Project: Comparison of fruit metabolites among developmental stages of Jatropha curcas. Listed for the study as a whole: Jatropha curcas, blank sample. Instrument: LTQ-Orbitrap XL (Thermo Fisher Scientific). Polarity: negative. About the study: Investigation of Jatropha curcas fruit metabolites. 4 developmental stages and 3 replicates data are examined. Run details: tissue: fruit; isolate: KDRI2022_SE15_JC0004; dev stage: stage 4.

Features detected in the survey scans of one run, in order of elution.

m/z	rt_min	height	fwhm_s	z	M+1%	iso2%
672.389	4.89	2.0e5	15	-	-	-
545.410	4.89	2.0e5	15	2	74	-
845.358	4.89	1.9e5	13	-	-	-
700.883	4.89	1.8e5	16	-	-	-
703.882	4.89	1.6e5	11	1	57	-
772.871	4.89	1.6e5	13	2	113	-
531.413	4.89	1.5e5	11	2	55	-
487.920	4.89	1.5e5	13	2	72	-
560.908	4.89	1.5e5	11	-	-	-
543.911	4.89	1.5e5	11	-	-	-
758.873	4.89	1.5e5	13	2	71	-
644.894	4.89	1.4e5	13	-	-	-
600.901	4.89	1.4e5	15	2	83	-
900.849	4.89	1.3e5	11	2	103	-
959.171	4.89	1.3e5	8	1	49	-
402.916	4.89	1.3e5	13	-	-	-
988.834	4.89	1.2e5	10	-	-	-
815.865	4.89	1.1e5	8	2	66	-
886.851	4.89	1.1e5	10	2	119	-
561.906	4.89	1.1e5	23	-	-	-
1017.827	4.89	1.1e5	8	-	-	-
960.337	4.89	1.1e5	11	2	122	-
587.404	4.89	1.0e5	13	-	-	-
358.944	4.89	1.0e5	16	-	-	-
647.890	4.89	1.0e5	16	-	-	-
658.392	4.89	1.0e5	13	-	-	-
486.921	4.89	9.5e4	15	2	75	-
540.898	4.89	9.5e4	15	-	-	-
114.989	4.89	9.4e4	25	-	-	-
883.185	4.89	8.0e4	10	-	-	-
1074.152	4.89	7.5e4	8	-	-	-
276.953	4.91	2.7e5	20	-	-	-
557.908	4.91	2.0e5	16	2	108	-
759.873	4.91	1.6e5	13	2	68	-
671.889	4.91	1.4e5	15	-	-	-
874.353	4.91	9.8e4	11	2	117	-
932.342	4.91	8.6e4	13	-	-	-
845.193	4.91	8.3e4	10	-	-	-
303.911	4.94	6.5e5	13	1	12	17
417.891	4.94	3.9e5	16	1	28	32
